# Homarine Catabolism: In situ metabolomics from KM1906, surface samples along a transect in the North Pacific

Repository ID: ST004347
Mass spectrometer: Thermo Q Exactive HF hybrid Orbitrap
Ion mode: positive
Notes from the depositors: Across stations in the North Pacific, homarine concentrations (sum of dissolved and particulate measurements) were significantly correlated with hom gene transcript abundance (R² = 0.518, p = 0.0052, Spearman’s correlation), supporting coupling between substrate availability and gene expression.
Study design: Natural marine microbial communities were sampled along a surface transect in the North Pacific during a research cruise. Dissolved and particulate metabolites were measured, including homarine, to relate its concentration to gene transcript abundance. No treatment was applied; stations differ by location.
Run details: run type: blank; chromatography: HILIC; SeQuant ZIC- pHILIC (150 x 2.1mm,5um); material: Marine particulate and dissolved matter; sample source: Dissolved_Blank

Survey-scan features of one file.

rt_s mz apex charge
347 114.092 5.2e5 -
351 111.092 7.8e5 -
352 92.037 8.4e5 -
354 174.137 2.2e5 -
354 118.123 1.6e5 -
355 61.040 1.1e6 -
355 96.081 4.2e5 -
358 128.131 1.3e5 -
360 141.114 8.6e4 -
363 70.066 3.4e5 -
364 130.159 1.8e5 -
371 125.071 2.2e5 -
385 128.954 1.9e5 -
389 114.111 1.2e5 -
390 225.033 9.4e4 -
391 247.167 1.1e6 1
391 124.087 7.1e5 -
391 128.954 2.1e5 -
391 112.062 1.9e5 -
391 95.061 1.5e5 1
391 97.040 7.9e4 -
392 70.066 4.4e5 -
392 141.066 2.3e5 1
392 84.064 1.5e5 -
392 123.056 8.1e4 -
396 125.071 2.5e5 -
404 141.074 2.9e5 -
404 97.084 1.8e5 1
404 98.097 1.1e5 -
404 142.080 8.2e4 -
404 96.081 3.5e5 -
405 114.092 5.0e5 -
413 287.007 1.4e5 1
413 245.981 1.2e5 -
421 118.052 1.2e5 -
422 96.081 3.3e5 -
422 233.090 1.6e5 -
422 127.073 1.1e5 -
423 116.052 1.6e5 -
426 117.049 5.9e6 1
427 225.207 1.3e5 -
428 139.030 2.3e5 -
429 75.100 2.0e5 -
430 96.081 3.3e5 -
430 70.066 3.5e5 -
431 124.087 5.7e5 -
433 106.087 1.3e5 -
435 87.092 2.4e5 -
437 130.159 1.6e5 -
438 70.066 3.6e5 -
439 119.992 1.2e5 -
440 181.012 4.5e7 -
440 180.008 8.5e5 -
440 100.937 8.5e4 -
441 89.108 2.2e5 -
442 182.015 1.5e6 -
444 165.988 8.5e4 -
445 183.016 1.7e5 -
445 141.114 1.4e5 -
446 84.064 1.8e5 -
449 133.099 5.4e5 1
449 87.094 2.1e5 -
449 112.062 8.0e4 -
450 100.113 1.4e5 -
450 218.970 1.4e5 -
450 123.103 1.3e5 -
450 146.980 1.0e5 -
450 259.997 8.7e4 -
451 118.087 8.1e7 1
451 124.100 1.4e7 -
451 119.084 3.1e5 -
451 141.074 2.1e5 -
451 176.139 1.8e5 -
451 272.970 1.6e5 -
451 117.754 8.6e4 -
451 118.420 7.6e4 -
451 273.127 7.4e4 -
452 123.097 3.5e5 -
452 126.104 7.7e4 -
453 72.081 4.9e5 -
453 80.050 1.1e5 -
454 97.084 3.3e5 1
456 100.076 2.5e5 -
456 86.061 2.2e5 -
456 261.121 7.6e4 -
457 95.025 1.4e5 -
457 172.116 1.0e5 -
459 92.037 6.0e5 -
459 167.154 1.4e5 1
461 139.143 1.7e5 -
462 111.092 4.0e5 -
462 128.071 1.2e5 -
465 146.081 1.1e5 -
469 158.154 2.0e5 -
472 139.143 2.1e5 -
476 191.090 1.6e5 1
477 208.116 1.8e5 1
484 112.062 2.8e5 -
484 96.056 7.5e4 -
484 96.045 7.4e4 -
487 70.066 2.8e5 -
487 86.061 2.2e5 -
487 98.072 1.2e5 -
490 102.128 1.2e5 -
492 126.895 1.2e5 -
494 86.061 2.4e5 1
495 75.100 1.9e5 -
496 126.895 1.5e5 -
496 171.113 9.3e5 -
496 124.087 5.0e5 -
496 130.086 2.0e5 -
496 124.898 1.7e5 -
498 190.107 5.4e5 -
498 111.092 3.4e5 -
498 222.113 1.6e5 -
499 117.066 1.4e5 -
504 100.076 1.9e5 1
504 119.069 1.6e5 -
505 61.040 2.0e5 -
506 155.054 5.8e6 1
506 139.050 1.4e5 1
506 123.085 1.1e5 -
507 111.092 3.6e5 -
507 200.112 2.8e5 1
507 86.061 2.3e5 -
507 154.057 1.3e5 -
510 122.081 2.3e6 -
510 96.081 2.0e5 -
510 139.018 1.5e5 -
510 177.036 1.3e6 -
510 148.097 4.5e5 1
514 89.108 1.6e5 -
519 86.061 2.5e5 1
519 62.982 1.6e5 -
520 125.130 1.1e5 -
521 212.095 3.6e6 1
521 126.137 1.2e6 1
521 96.081 2.1e5 -
521 130.159 1.2e5 -
523 80.132 3.5e5 -
523 111.092 3.4e5 -
526 81.045 7.6e4 -
531 106.087 2.5e5 1
532 115.123 2.1e5 -
533 234.077 7.5e5 -
534 265.177 9.1e4 -
536 86.061 2.5e5 1
536 183.965 9.2e4 -
537 224.128 4.0e6 1
537 112.062 1.1e5 -
540 105.074 1.6e5 -
540 113.035 9.2e4 -
541 132.102 1.7e5 -
542 75.100 1.9e5 -
543 95.025 1.5e5 -
545 111.092 3.1e5 -
548 76.103 7.4e4 -
549 77.110 3.2e5 -
549 116.071 2.1e5 1
550 194.118 2.6e6 1
550 122.109 1.2e6 -
550 121.102 2.9e5 -
551 123.115 5.1e6 1
551 80.948 1.2e5 -
558 97.992 1.1e5 -
563 61.040 2.2e5 -
565 111.092 2.4e5 -
565 89.108 1.4e5 -
567 104.071 3.4e6 -
567 130.159 1.1e5 -
570 112.062 2.9e5 -
570 86.061 2.5e5 -
570 84.064 1.4e5 -
571 100.076 2.3e5 -
571 98.072 1.5e5 -
571 97.040 9.0e4 -
571 96.056 8.4e4 -
571 96.045 7.4e4 -
572 119.069 1.7e5 -
572 95.050 9.9e4 -
574 148.097 2.6e5 1
574 111.092 2.4e5 -
574 96.081 1.6e5 -
577 132.102 1.4e5 -
578 89.035 1.6e5 -
579 125.071 1.6e5 -
580 102.128 1.2e5 -
582 86.061 2.5e5 -
582 151.062 1.7e5 -
588 169.072 1.5e6 1
588 191.054 6.5e5 1
590 152.046 1.5e5 -
590 213.036 1.4e5 -
591 135.047 1.9e5 -
594 61.040 2.5e5 -
594 86.061 2.4e5 -
595 100.076 1.8e5 -
603 96.081 1.3e5 -
606 86.061 2.6e5 1
606 275.991 2.1e5 1
610 72.081 3.0e5 -
610 112.062 1.5e5 -
610 130.159 9.8e4 -
611 100.076 1.8e5 -
612 204.053 1.2e5 -
614 294.952 9.7e4 -
617 75.056 2.0e5 -
620 86.061 2.2e5 -
627 97.017 7.9e4 -
628 75.056 2.1e5 -
628 106.087 1.1e5 -
630 100.076 1.8e5 -
639 75.056 2.1e5 -
642 252.144 1.5e5 1
644 152.029 3.3e5 -
645 130.047 8.1e5 1
646 174.011 3.7e5 -
646 111.092 1.8e5 -
647 75.056 2.0e5 -
647 156.077 7.9e4 -
650 111.069 5.2e5 1
651 157.074 1.9e6 1
657 93.074 2.6e6 -
657 137.038 1.9e5 -
657 84.064 1.1e5 -
657 90.056 8.7e4 -
660 75.056 1.9e5 -
668 151.062 1.7e5 -
680 119.069 1.5e5 -
686 111.092 1.7e5 -
686 309.041 1.5e5 -
687 75.056 2.4e5 -
687 112.062 9.0e4 -
688 62.061 9.5e5 -
688 64.017 3.8e5 -
688 60.064 1.7e5 -
690 375.038 9.3e5 1
690 431.033 4.8e5 1
690 474.997 1.3e5 1
690 352.059 9.9e4 -
691 353.056 3.1e6 1
691 397.020 3.4e5 1
691 141.047 1.5e5 -
692 453.015 3.8e5 1
693 367.094 2.1e5 -
693 132.102 1.1e5 -
694 103.062 2.2e5 -
694 100.076 1.9e5 -
696 95.024 8.5e4 -
700 75.056 2.3e5 -
702 365.106 2.3e5 1
702 103.062 2.1e5 -
702 356.881 1.3e5 -
704 75.056 2.4e5 -
705 106.050 9.2e4 -
714 72.081 2.6e5 -
714 75.100 1.7e5 -
714 112.062 1.2e5 -
714 103.062 1.2e5 -
719 100.113 4.1e5 -
719 148.060 1.2e5 -
722 278.903 2.4e5 -
722 140.959 7.5e4 -
724 400.888 2.1e5 1
724 162.053 9.7e4 -
726 119.069 1.8e5 -
732 144.928 7.6e4 -
735 300.885 9.7e4 -
736 128.954 1.0e6 1
736 218.936 1.3e5 -
736 168.946 7.6e4 -
744 75.056 2.8e5 -
744 211.042 2.1e5 -
745 461.128 1.7e5 -
746 399.128 2.0e5 -
748 377.146 4.4e6 1
748 371.187 2.4e5 -
748 731.303 1.5e5 -
748 112.062 1.0e5 -
751 141.000 2.7e5 -
751 521.180 1.8e5 -
751 393.120 1.3e5 -
751 379.150 1.0e5 -
751 372.190 1.7e6 1
751 376.142 5.8e5 -
752 167.023 3.4e5 1
752 189.005 2.0e5 -
753 100.076 2.0e5 1
753 119.069 1.8e5 -
753 571.151 9.3e4 -
755 549.170 9.7e4 -
758 173.031 4.8e5 1
758 195.013 1.6e5 -
758 127.025 1.4e5 -
759 216.995 3.3e5 -
759 238.976 9.3e4 -
767 61.040 2.5e5 -
768 278.903 1.8e5 -
772 128.954 1.1e6 -
772 61.040 2.2e5 -
772 396.916 1.6e5 1
772 98.072 1.5e5 -
772 123.041 1.4e5 -
772 218.936 1.2e5 -
772 474.894 9.6e4 -
772 162.929 8.8e4 -
772 356.881 8.7e4 1
773 202.922 8.8e4 -
776 62.982 3.1e5 -
777 75.056 2.6e5 -
777 72.081 2.0e5 -
778 95.050 1.6e5 1
779 300.885 8.3e4 -
779 234.918 8.3e4 -
779 478.866 7.9e4 -
781 61.040 2.5e5 -
784 400.888 2.5e5 -
784 111.092 1.7e5 -
784 168.946 9.1e4 -
786 144.928 9.7e4 -
787 64.016 3.0e5 -
794 322.910 7.6e4 -
800 95.050 1.4e5 -
814 111.092 1.6e5 -
816 61.040 2.7e5 -
817 72.081 3.2e5 1
817 112.062 3.1e5 -
817 95.050 1.8e5 -
817 212.074 1.4e5 1
817 70.066 1.3e5 -
817 95.061 1.3e5 -
817 97.040 7.6e4 -
817 124.087 3.0e5 -
817 64.017 2.4e5 -
817 75.100 1.7e5 -
817 100.113 1.0e5 -
817 96.045 7.3e4 -
820 75.056 2.8e5 -
824 119.069 2.1e5 -
824 98.072 1.7e5 -
825 100.076 2.2e5 -
825 95.050 1.7e5 1
830 95.050 1.6e5 -
831 100.076 2.0e5 -
831 246.965 3.3e5 -
831 287.991 2.4e5 1
831 268.947 9.3e4 -
832 124.087 2.7e5 -
833 470.940 7.5e4 -
838 124.087 2.8e5 -
841 95.050 1.6e5 -
842 391.961 1.1e5 -
844 75.056 2.8e5 -
847 124.087 2.7e5 -
854 164.921 4.0e5 -
856 284.870 7.5e4 -
858 142.939 6.1e5 -
858 100.076 1.8e5 -
858 183.965 1.4e5 -
859 262.888 4.2e5 -
859 382.837 1.0e5 -
859 260.001 8.6e4 -
860 61.040 2.9e5 -
860 95.050 1.7e5 -
863 257.933 1.8e5 -
864 137.983 2.9e5 -
864 95.050 1.8e5 -
865 252.977 1.9e5 -
868 133.028 2.8e5 -
868 248.022 1.4e5 -
868 220.916 1.1e5 -
875 164.921 4.1e5 -
875 61.040 2.8e5 -
877 100.076 1.7e5 -
881 100.076 1.9e5 1
882 112.062 1.1e5 -
887 95.050 1.8e5 -
905 95.050 1.8e5 -
909 61.040 3.1e5 -
912 272.970 1.3e5 -
912 100.113 1.0e5 -
913 64.016 2.2e5 -
915 112.062 1.1e5 -
917 75.056 3.2e5 -
917 75.100 1.5e5 -
922 100.076 1.8e5 -
923 124.087 2.8e5 -
923 64.017 2.2e5 -
924 400.888 2.4e5 1
927 396.916 1.8e5 -
929 98.072 1.9e5 -
934 474.894 9.2e4 -
943 60.045 1.1e5 -
944 391.961 1.2e5 -
952 61.040 3.4e5 -
953 72.081 2.1e5 -
953 100.076 2.0e5 -
953 112.062 1.3e5 -
990 61.040 3.2e5 -
994 72.081 2.8e5 -
